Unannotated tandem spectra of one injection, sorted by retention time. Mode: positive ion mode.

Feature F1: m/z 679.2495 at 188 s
<pre>
(337.103,0.583)
(338.108,0.146)
(365.134,1.000)
(366.138,0.186)
(367.145,0.054)
</pre>

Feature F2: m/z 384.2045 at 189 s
<pre>
(126.102,0.103)
(133.086,0.225)
(144.073,0.097)
(171.089,0.078)
(174.082,0.096)
(177.090,0.100)
(179.124,0.091)
(221.139,0.097)
(263.088,0.078)
(283.156,0.078)
(287.133,0.084)
(297.181,0.097)
(321.067,0.133)
(339.211,0.111)
(367.181,0.109)
(381.150,0.084)
(381.704,0.150)
(384.205,1.000)
</pre>

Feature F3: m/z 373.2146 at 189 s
<pre>
(89.062,0.591)
(107.073,0.107)
(119.089,0.136)
(133.085,1.000)
(149.059,0.220)
(175.071,0.113)
(177.107,0.282)
(188.103,0.207)
(191.073,0.104)
(197.053,0.111)
(197.107,0.116)
(209.119,0.111)
(217.011,0.109)
(221.139,0.207)
(256.125,0.111)
(283.174,0.316)
(355.078,0.175)
(371.151,0.167)
</pre>

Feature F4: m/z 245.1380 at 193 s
<pre>
(95.071,0.687)
(101.061,0.855)
(119.074,0.807)
(125.059,0.711)
(151.098,0.602)
(154.102,0.807)
(163.115,0.674)
(168.179,0.663)
(169.037,0.482)
(181.111,0.663)
(186.987,0.446)
(199.137,0.687)
(209.052,0.650)
(221.023,0.470)
(222.085,0.735)
(226.094,0.434)
(227.072,0.663)
(227.125,1.000)
</pre>

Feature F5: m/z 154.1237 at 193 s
<pre>
(109.095,0.091)
(138.097,0.077)
(154.120,1.000)
</pre>

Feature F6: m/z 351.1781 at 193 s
<pre>
(105.035,0.241)
(149.067,0.227)
(149.088,0.203)
(163.069,0.210)
(167.029,0.190)
(172.037,0.193)
(177.113,0.183)
(223.131,0.148)
(231.025,0.241)
(237.093,0.227)
(247.123,0.217)
(295.139,0.231)
(333.168,0.179)
(349.070,0.152)
(349.097,0.421)
(349.137,0.238)
(349.171,1.000)
(349.200,0.579)
</pre>

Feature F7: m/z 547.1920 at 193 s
<pre>
(233.083,0.149)
(337.053,0.076)
(337.105,1.000)
(338.055,0.051)
(338.107,0.211)
(339.119,0.050)
(365.129,0.043)
</pre>

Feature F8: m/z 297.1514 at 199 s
<pre>
(131.977,0.205)
(133.069,0.466)
(169.080,0.189)
(170.060,0.189)
(191.098,0.199)
(197.008,0.179)
(211.065,0.306)
(225.073,0.205)
(231.043,0.192)
(231.107,0.192)
(237.068,0.339)
(246.065,0.186)
(248.104,0.264)
(277.135,0.208)
(279.140,0.264)
(285.066,0.313)
(295.061,0.352)
(297.147,1.000)
</pre>

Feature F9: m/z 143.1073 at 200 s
<pre>
(93.043,0.201)
(97.061,0.221)
(97.103,0.578)
(125.097,1.000)
(143.110,0.690)
</pre>

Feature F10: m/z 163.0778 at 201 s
<pre>
(105.033,0.318)
(119.083,0.098)
(137.013,0.076)
(145.101,0.140)
(163.078,1.000)
</pre>

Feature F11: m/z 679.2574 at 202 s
<pre>
(337.104,0.687)
(338.109,0.112)
(339.106,0.045)
(365.136,1.000)
(366.097,0.102)
(366.140,0.208)
</pre>

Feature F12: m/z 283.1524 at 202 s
<pre>
(85.097,0.377)
(97.061,0.389)
(99.044,0.325)
(111.075,0.396)
(116.076,0.364)
(121.105,0.565)
(127.111,0.435)
(153.133,0.415)
(171.128,0.344)
(192.170,0.364)
(195.082,0.338)
(223.128,0.338)
(245.230,0.506)
(247.238,0.377)
(265.149,0.539)
(265.180,0.468)
(265.230,0.403)
(265.250,1.000)
</pre>

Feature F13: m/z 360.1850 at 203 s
<pre>
(106.043,0.143)
(125.056,0.205)
(149.064,0.168)
(163.077,1.000)
(164.079,0.199)
(179.146,0.135)
(183.100,0.135)
(207.091,0.145)
(227.067,0.130)
(230.133,0.126)
(244.153,0.120)
(261.096,0.130)
(275.121,0.168)
(283.119,0.143)
(301.155,0.164)
(314.112,0.124)
(326.192,0.155)
(358.190,0.205)
</pre>

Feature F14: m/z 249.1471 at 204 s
<pre>
(99.050,0.118)
(161.125,0.128)
(177.084,0.058)
(207.059,0.081)
(213.146,0.081)
(215.025,0.188)
(226.039,0.078)
(231.055,0.062)
(232.100,0.099)
(245.025,0.093)
(249.148,1.000)
</pre>

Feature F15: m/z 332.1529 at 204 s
<pre>
(105.016,0.073)
(149.061,1.000)
(150.064,0.151)
(167.064,0.060)
(168.059,0.063)
(171.049,0.060)
(197.108,0.060)
(207.101,0.074)
(211.164,0.072)
(218.161,0.086)
(255.044,0.069)
(261.202,0.056)
(278.196,0.060)
(287.137,0.074)
(313.207,0.125)
(315.118,0.057)
(316.121,0.057)
(317.177,0.100)
</pre>

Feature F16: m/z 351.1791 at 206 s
<pre>
(144.999,0.359)
(155.025,0.236)
(166.091,0.271)
(168.137,0.468)
(172.994,0.261)
(191.089,0.315)
(235.072,0.557)
(235.096,1.000)
(253.144,0.251)
(277.108,0.261)
(283.080,0.251)
(284.070,0.241)
(294.131,0.419)
(317.096,0.276)
(332.176,0.271)
(342.151,0.345)
(349.141,0.798)
(349.188,0.537)
</pre>

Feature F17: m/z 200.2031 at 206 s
<pre>
(99.047,0.223)
(135.121,0.271)
(169.068,0.076)
(183.097,0.167)
(200.200,1.000)
</pre>

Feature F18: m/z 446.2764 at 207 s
<pre>
(132.109,0.117)
(179.001,0.069)
(196.069,0.090)
(199.059,0.069)
(221.067,0.077)
(227.099,0.072)
(233.076,0.316)
(234.080,0.130)
(234.119,0.090)
(269.139,0.091)
(271.056,0.077)
(283.177,0.073)
(315.115,0.072)
(333.109,0.083)
(337.107,0.105)
(414.219,0.070)
(444.282,0.127)
(446.273,1.000)
</pre>

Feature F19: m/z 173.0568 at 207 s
<pre>
(105.038,0.217)
(119.088,0.192)
(130.068,0.238)
(137.088,0.315)
(150.987,0.174)
(150.999,0.255)
(173.059,1.000)
</pre>

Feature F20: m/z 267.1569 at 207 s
<pre>
(137.138,0.117)
(138.021,0.115)
(149.058,0.099)
(189.035,0.129)
(190.118,0.133)
(197.010,0.125)
(223.210,0.072)
(226.014,0.097)
(237.158,0.099)
(243.986,0.119)
(249.080,0.117)
(249.128,0.115)
(249.149,0.078)
(250.144,0.101)
(259.078,0.091)
(265.085,0.091)
(265.144,0.123)
(267.157,1.000)
</pre>

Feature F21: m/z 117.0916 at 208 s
<pre>
(99.077,0.221)
(117.089,1.000)
</pre>

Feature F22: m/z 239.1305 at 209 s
<pre>
(105.034,0.251)
(117.071,0.166)
(119.076,0.201)
(162.985,0.332)
(163.032,0.347)
(163.076,1.000)
(164.076,0.276)
(185.043,0.231)
(208.020,0.261)
(210.110,0.221)
(221.127,0.628)
(222.108,0.196)
(222.155,0.201)
(237.171,0.191)
(237.193,0.332)
(239.133,0.538)
</pre>

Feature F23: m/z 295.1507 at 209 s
<pre>
(90.977,0.197)
(93.072,0.174)
(121.101,0.131)
(165.120,0.128)
(175.114,0.193)
(209.114,0.275)
(219.149,0.157)
(219.216,0.131)
(231.068,0.184)
(235.095,0.134)
(237.205,0.148)
(251.122,0.161)
(257.109,0.154)
(277.172,0.236)
(279.242,0.089)
(293.167,0.111)
(293.201,0.177)
(295.149,1.000)
</pre>

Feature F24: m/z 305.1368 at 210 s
<pre>
(93.072,0.055)
(111.079,0.065)
(170.976,0.051)
(182.965,0.045)
(186.132,0.048)
(198.137,0.061)
(212.980,0.044)
(215.130,0.045)
(229.118,0.045)
(259.234,0.042)
(269.140,0.061)
(271.071,0.067)
(277.105,0.060)
(282.969,0.051)
(294.009,0.048)
(301.044,0.039)
(303.128,0.086)
(305.133,1.000)
</pre>

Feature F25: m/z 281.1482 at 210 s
<pre>
(99.039,0.393)
(108.049,0.497)
(111.087,0.434)
(123.120,0.448)
(153.127,0.407)
(163.137,0.483)
(171.132,0.393)
(179.164,0.504)
(181.037,0.462)
(185.153,0.469)
(191.183,0.531)
(194.072,0.504)
(199.174,0.918)
(205.099,0.428)
(215.025,0.573)
(265.256,1.000)
(277.090,0.600)
(279.168,0.497)
</pre>

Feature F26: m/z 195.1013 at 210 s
<pre>
(95.086,0.586)
(131.078,0.886)
(135.078,0.843)
(169.134,1.000)
(179.093,0.600)
</pre>

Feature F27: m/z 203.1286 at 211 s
<pre>
(95.090,0.186)
(97.988,0.183)
(112.119,0.155)
(121.105,0.072)
(122.093,0.097)
(136.063,0.123)
(139.069,0.140)
(146.121,0.155)
(157.114,0.117)
(167.106,0.140)
(187.136,0.209)
(203.132,1.000)
</pre>

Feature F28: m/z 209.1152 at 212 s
<pre>
(99.083,0.040)
(105.024,0.039)
(105.038,0.041)
(141.073,0.063)
(149.061,0.360)
(153.014,0.041)
(163.101,0.041)
(167.146,0.033)
(177.057,0.031)
(190.058,0.033)
(209.114,1.000)
</pre>

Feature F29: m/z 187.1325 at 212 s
<pre>
(106.073,0.304)
(109.099,0.476)
(111.003,0.345)
(121.025,0.399)
(123.122,0.947)
(133.097,0.286)
(147.188,0.119)
(151.125,0.268)
(163.109,0.887)
(164.114,0.387)
(167.087,0.155)
(169.125,1.000)
(181.127,0.494)
</pre>

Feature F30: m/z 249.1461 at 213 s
<pre>
(106.024,0.528)
(129.056,0.461)
(145.064,0.780)
(164.139,0.143)
(165.156,0.594)
(175.068,0.572)
(189.125,0.461)
(207.092,0.461)
(210.026,0.550)
(215.029,0.428)
(219.120,0.736)
(230.095,1.000)
(233.079,0.176)
(233.155,0.483)
(243.051,0.736)
(246.046,0.450)
(247.222,0.583)
</pre>

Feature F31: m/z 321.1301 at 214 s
<pre>
(125.091,0.059)
(135.090,0.104)
(143.059,0.061)
(199.102,0.084)
(221.037,0.059)
(221.077,0.049)
(245.153,0.058)
(262.166,0.038)
(279.129,0.051)
(284.991,0.074)
(285.153,0.068)
(287.170,0.056)
(288.168,0.037)
(297.071,0.034)
(301.209,0.072)
(303.172,0.059)
(311.063,0.075)
(321.130,1.000)
</pre>

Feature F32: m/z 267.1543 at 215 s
<pre>
(109.109,0.956)
(160.078,0.882)
(173.108,0.706)
(179.105,0.676)
(181.120,0.647)
(187.101,0.882)
(193.083,1.000)
(209.129,0.706)
(210.000,0.691)
(215.023,0.529)
(241.075,0.794)
(243.087,0.661)
(247.038,0.544)
(247.133,0.588)
(248.203,1.000)
(249.125,0.985)
(251.118,0.485)
(265.253,0.676)
</pre>

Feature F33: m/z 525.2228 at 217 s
<pre>
(98.986,0.041)
(111.050,0.041)
(123.042,0.056)
(134.082,0.047)
(149.060,1.000)
(150.060,0.103)
(189.118,0.065)
(248.922,0.044)
(295.161,0.063)
(295.201,0.046)
(299.203,0.050)
(315.116,0.103)
(337.101,0.132)
(340.222,0.041)
(365.139,0.057)
(522.228,0.047)
(523.205,0.097)
(523.280,0.066)
</pre>

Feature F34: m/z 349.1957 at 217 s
<pre>
(195.106,0.120)
(199.136,0.090)
(199.163,0.085)
(205.078,0.084)
(207.140,0.119)
(211.114,0.081)
(233.080,0.081)
(235.081,0.099)
(257.948,0.085)
(267.073,0.113)
(270.913,0.090)
(271.270,0.091)
(283.779,0.087)
(313.154,0.120)
(332.115,0.096)
(347.155,0.192)
(347.272,0.081)
(349.194,1.000)
</pre>

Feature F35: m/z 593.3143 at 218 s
<pre>
(119.086,0.055)
(123.022,0.051)
(149.106,0.051)
(201.107,0.057)
(229.104,0.059)
(255.068,0.049)
(278.163,0.061)
(279.148,0.066)
(283.161,0.078)
(307.129,0.051)
(337.100,0.124)
(365.123,0.080)
(385.166,0.049)
(453.690,0.058)
(590.309,0.070)
(591.250,0.058)
(591.322,0.104)
(593.314,1.000)
</pre>

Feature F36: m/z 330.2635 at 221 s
<pre>
(105.033,0.159)
(135.117,0.217)
(149.062,1.000)
(159.120,0.190)
(168.084,0.171)
(171.048,0.174)
(181.116,0.242)
(195.135,0.196)
(221.072,0.150)
(231.220,0.156)
(244.057,0.153)
(246.145,0.183)
(249.163,0.193)
(268.202,0.208)
(277.213,0.263)
(293.205,0.263)
(311.900,0.177)
(312.224,0.156)
</pre>

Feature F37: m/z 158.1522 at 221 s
<pre>
(141.098,0.109)
(158.153,1.000)
</pre>

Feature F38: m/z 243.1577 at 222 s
<pre>
(85.060,0.732)
(95.050,0.667)
(99.046,1.000)
(107.089,0.902)
(128.082,0.537)
(128.105,0.521)
(133.078,0.390)
(133.094,0.390)
(139.109,0.398)
(167.109,0.545)
(171.101,0.488)
(173.128,0.439)
(175.109,0.415)
(191.105,0.390)
(191.140,0.805)
(209.150,0.708)
(225.090,0.561)
(225.143,0.732)
</pre>

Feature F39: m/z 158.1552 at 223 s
<pre>
(141.098,1.000)
</pre>

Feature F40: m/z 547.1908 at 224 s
<pre>
(233.083,0.108)
(337.104,1.000)
(338.106,0.145)
</pre>

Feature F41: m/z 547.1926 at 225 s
<pre>
(233.078,0.159)
(335.191,0.046)
(337.028,0.050)
(337.105,1.000)
(338.111,0.207)
</pre>

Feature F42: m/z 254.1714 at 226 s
<pre>
(93.062,0.211)
(97.090,0.222)
(157.091,0.125)
(163.077,0.254)
(176.112,0.204)
(209.157,0.280)
(215.991,0.226)
(217.051,0.265)
(218.182,0.229)
(219.057,0.186)
(220.185,0.197)
(229.038,0.140)
(238.018,0.111)
(238.144,0.133)
(239.075,0.254)
(239.148,0.151)
(248.996,0.190)
(254.171,1.000)
</pre>

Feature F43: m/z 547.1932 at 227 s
<pre>
(233.081,0.107)
(337.105,1.000)
(338.109,0.161)
</pre>

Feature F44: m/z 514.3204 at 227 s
<pre>
(91.067,0.174)
(133.086,0.206)
(165.089,0.236)
(207.813,0.174)
(215.130,1.000)
(218.994,0.206)
(261.061,0.276)
(287.111,0.166)
(303.174,0.169)
(305.138,0.389)
(321.162,0.185)
(427.168,0.188)
(477.348,0.180)
(479.296,0.196)
(479.332,0.249)
(497.286,0.418)
(512.196,0.177)
(514.324,0.614)
</pre>

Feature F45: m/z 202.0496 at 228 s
<pre>
(101.059,0.932)
(107.049,0.608)
(125.101,0.487)
(157.024,0.527)
(195.077,1.000)
</pre>

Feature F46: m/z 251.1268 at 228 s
<pre>
(91.056,0.052)
(118.087,0.114)
(120.085,0.075)
(137.029,0.074)
(157.109,0.094)
(173.087,0.052)
(190.792,0.033)
(206.151,0.094)
(216.028,0.081)
(251.127,1.000)
</pre>

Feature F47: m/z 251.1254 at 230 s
<pre>
(118.942,0.789)
(125.138,0.521)
(126.099,0.704)
(163.076,0.451)
(166.089,0.690)
(169.126,0.732)
(178.981,0.423)
(191.188,0.690)
(192.136,0.732)
(195.138,0.549)
(206.125,1.000)
(207.046,0.634)
(227.235,0.451)
(229.028,0.873)
(230.054,0.620)
(230.094,0.648)
(237.086,0.732)
(249.059,0.507)
</pre>

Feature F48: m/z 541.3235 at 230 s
<pre>
(133.074,0.150)
(177.112,0.279)
(215.056,0.131)
(215.097,0.302)
(215.130,1.000)
(216.133,0.154)
(254.138,0.165)
(259.148,0.232)
(303.177,0.279)
(320.186,0.107)
(333.169,0.138)
(337.105,0.205)
(347.194,0.127)
(391.227,0.109)
(523.319,0.479)
(524.312,0.228)
(539.329,0.114)
(541.331,0.247)
</pre>

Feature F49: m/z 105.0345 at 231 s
<pre>
(104.961,0.129)
(105.009,0.359)
(105.034,1.000)
(105.069,0.159)
</pre>

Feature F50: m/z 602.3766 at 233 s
<pre>
(89.063,0.099)
(159.115,0.091)
(215.126,0.558)
(216.126,0.118)
(217.133,0.098)
(259.160,0.144)
(303.184,0.117)
(333.206,0.094)
(337.095,0.169)
(347.209,0.088)
(362.234,0.085)
(365.133,0.339)
(366.142,0.093)
(399.259,0.091)
(435.262,0.118)
(585.329,0.110)
(586.333,0.101)
(602.374,1.000)
</pre>

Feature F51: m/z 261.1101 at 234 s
<pre>
(162.096,0.029)
(164.156,0.027)
(185.154,0.028)
(205.111,0.023)
(223.141,0.017)
(245.113,0.043)
(261.112,1.000)
</pre>

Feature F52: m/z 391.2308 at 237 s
<pre>
(177.140,0.576)
(189.112,0.437)
(203.128,0.603)
(209.152,0.490)
(231.134,0.424)
(233.066,0.431)
(240.192,0.649)
(241.139,0.464)
(245.144,0.715)
(255.125,0.550)
(269.143,0.437)
(270.138,0.530)
(372.149,0.464)
(372.239,0.437)
(373.218,1.000)
(374.219,0.649)
(375.198,0.696)
(389.184,0.431)
</pre>

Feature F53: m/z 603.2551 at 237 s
<pre>
(109.067,0.042)
(215.140,0.046)
(261.112,0.150)
(262.106,0.043)
(337.093,0.042)
(365.135,1.000)
(366.135,0.305)
(367.213,0.057)
(420.126,0.045)
</pre>

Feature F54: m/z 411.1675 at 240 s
<pre>
(97.043,0.174)
(125.080,0.190)
(151.116,0.140)
(165.090,0.135)
(167.068,0.138)
(187.124,0.146)
(241.114,0.187)
(252.136,0.148)
(258.166,0.143)
(293.184,0.143)
(313.125,0.203)
(323.148,0.130)
(343.654,0.151)
(346.268,0.200)
(393.155,0.140)
(409.161,0.413)
(409.218,0.309)
(411.168,1.000)
</pre>

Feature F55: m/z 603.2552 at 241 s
<pre>
(261.108,0.193)
(262.117,0.045)
(365.134,1.000)
(366.141,0.269)
</pre>

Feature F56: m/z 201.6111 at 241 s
<pre>
(130.021,0.819)
(133.020,1.000)
(170.137,0.688)
(189.037,0.950)
</pre>

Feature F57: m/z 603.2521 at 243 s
<pre>
(261.109,0.263)
(337.102,0.057)
(365.135,1.000)
(366.135,0.254)
</pre>

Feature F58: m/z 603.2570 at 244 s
<pre>
(261.112,0.206)
(365.137,1.000)
(366.139,0.201)
</pre>

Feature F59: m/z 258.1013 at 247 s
<pre>
(88.115,0.129)
(105.034,0.324)
(117.091,0.302)
(120.097,0.101)
(148.967,0.103)
(163.073,0.420)
(164.078,0.529)
(177.162,0.111)
(191.060,0.243)
(197.015,0.196)
(197.082,0.170)
(207.034,0.103)
(215.024,1.000)
(239.129,0.232)
(240.132,0.335)
(240.197,0.888)
(253.041,0.116)
(258.101,0.471)
</pre>

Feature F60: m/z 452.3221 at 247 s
<pre>
(170.153,1.000)
(171.158,0.092)
(452.324,0.509)
</pre>

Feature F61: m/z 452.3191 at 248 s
<pre>
(128.050,0.040)
(170.121,0.119)
(170.154,1.000)
(171.139,0.081)
(171.165,0.067)
(177.116,0.041)
(449.255,0.048)
(450.194,0.072)
(450.253,0.061)
(452.324,0.597)
</pre>

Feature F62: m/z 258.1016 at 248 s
<pre>
(99.084,0.256)
(123.079,0.268)
(125.098,0.435)
(135.085,0.322)
(150.065,0.399)
(153.092,0.292)
(163.065,1.000)
(164.085,0.601)
(180.003,0.286)
(197.011,0.369)
(212.131,0.286)
(212.211,0.327)
(217.029,0.315)
(239.124,0.327)
(240.186,0.839)
(240.205,0.607)
(242.199,0.262)
(256.094,0.280)
</pre>

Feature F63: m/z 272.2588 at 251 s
<pre>
(89.062,0.043)
(90.054,0.046)
(113.103,0.072)
(149.065,0.046)
(150.067,0.050)
(170.149,0.111)
(171.102,0.039)
(213.095,0.039)
(217.200,0.056)
(219.201,0.036)
(229.016,0.036)
(231.085,0.037)
(237.140,0.046)
(237.213,0.075)
(239.162,0.032)
(242.959,0.039)
(253.140,0.038)
(272.257,1.000)
</pre>

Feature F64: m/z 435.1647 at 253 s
<pre>
(99.083,0.011)
(153.038,0.011)
(166.065,0.011)
(217.079,0.013)
(217.116,0.020)
(234.082,0.019)
(235.140,0.012)
(237.077,0.014)
(243.157,0.023)
(244.073,0.013)
(257.108,0.017)
(260.125,0.017)
(278.110,0.011)
(309.141,0.013)
(317.120,0.012)
(417.219,0.014)
(433.229,0.018)
(435.162,1.000)
</pre>

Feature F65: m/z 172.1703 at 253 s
<pre>
(88.936,0.090)
(116.111,0.092)
(172.173,1.000)
</pre>

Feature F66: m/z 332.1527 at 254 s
<pre>
(105.032,0.081)
(125.099,0.070)
(149.062,1.000)
(149.872,0.066)
(150.062,0.198)
(173.017,0.080)
(175.060,0.079)
(207.132,0.070)
(215.146,0.071)
(287.201,0.076)
(293.117,0.065)
(294.216,0.074)
(312.221,0.086)
(313.143,0.065)
(313.211,0.070)
(313.271,0.068)
(315.172,0.096)
(330.216,0.075)
</pre>

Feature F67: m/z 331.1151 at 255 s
<pre>
(81.115,0.024)
(97.068,0.021)
(123.045,0.019)
(139.026,0.026)
(143.081,0.023)
(149.060,0.409)
(155.064,0.020)
(162.063,0.020)
(164.113,0.023)
(183.089,0.018)
(189.087,0.020)
(238.066,0.020)
(293.213,0.018)
(296.228,0.020)
(329.031,0.019)
(329.143,0.029)
(329.187,0.047)
(331.116,1.000)
</pre>

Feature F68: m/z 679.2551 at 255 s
<pre>
(337.106,0.368)
(338.106,0.076)
(365.136,1.000)
(366.140,0.259)
(367.139,0.047)
</pre>

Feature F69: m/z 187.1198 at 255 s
<pre>
(109.103,0.156)
(123.074,0.180)
(125.089,0.148)
(139.099,0.062)
(141.119,0.148)
(163.116,0.031)
(164.086,0.133)
(168.122,0.169)
(169.108,0.047)
(187.120,1.000)
</pre>

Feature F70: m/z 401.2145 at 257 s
<pre>
(81.032,0.146)
(163.078,0.203)
(182.036,0.191)
(187.027,0.254)
(189.048,0.151)
(191.058,0.156)
(213.107,0.141)
(215.022,0.168)
(216.012,0.166)
(218.145,0.186)
(225.084,0.151)
(229.156,0.163)
(254.201,0.143)
(293.217,0.221)
(385.246,0.143)
(399.223,0.214)
(399.314,0.196)
(401.215,1.000)
</pre>

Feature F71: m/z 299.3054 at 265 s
<pre>
(97.104,0.076)
(98.985,0.153)
(107.089,0.049)
(111.119,0.093)
(121.105,0.040)
(134.065,0.038)
(135.106,0.036)
(163.144,0.064)
(240.275,0.074)
(247.235,0.069)
(252.913,0.036)
(265.252,0.058)
(270.860,0.036)
(270.934,0.170)
(282.273,0.096)
(283.285,0.085)
(297.250,0.037)
(299.305,1.000)
</pre>

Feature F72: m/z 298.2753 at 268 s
<pre>
(98.988,0.296)
(100.092,0.093)
(153.124,0.089)
(160.997,0.120)
(163.081,0.087)
(179.105,0.095)
(211.040,0.096)
(231.088,0.089)
(239.226,0.078)
(252.235,0.078)
(257.242,0.104)
(258.157,0.113)
(261.168,0.075)
(279.219,0.185)
(281.176,0.087)
(282.161,0.080)
(296.259,0.100)
(298.275,1.000)
</pre>

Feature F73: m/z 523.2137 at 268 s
<pre>
(117.060,0.047)
(159.115,0.055)
(201.130,0.068)
(205.134,0.045)
(250.144,0.059)
(282.199,0.045)
(283.113,0.051)
(343.145,0.050)
(351.217,0.056)
(365.133,0.075)
(403.132,0.054)
(403.176,0.208)
(463.195,0.266)
(464.187,0.068)
(521.224,0.072)
(521.312,0.057)
(521.373,0.069)
(523.215,1.000)
</pre>

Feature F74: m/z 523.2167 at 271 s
<pre>
(215.102,0.080)
(224.927,0.088)
(240.204,0.085)
(276.181,0.085)
(280.188,0.102)
(282.177,0.113)
(286.275,0.103)
(305.139,0.091)
(305.203,0.130)
(333.156,0.095)
(375.225,0.078)
(403.186,0.108)
(500.481,0.111)
(520.330,0.193)
(521.266,0.112)
(521.317,0.108)
(521.351,0.123)
(523.216,1.000)
</pre>

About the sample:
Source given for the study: environmental samples
MS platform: maXis
Sample: treatment: cadaver decomposition; setting: temperate forest facility; method: reverse phase C18, positive ESI, maXis II; material: soil swab near human cadaver
Project: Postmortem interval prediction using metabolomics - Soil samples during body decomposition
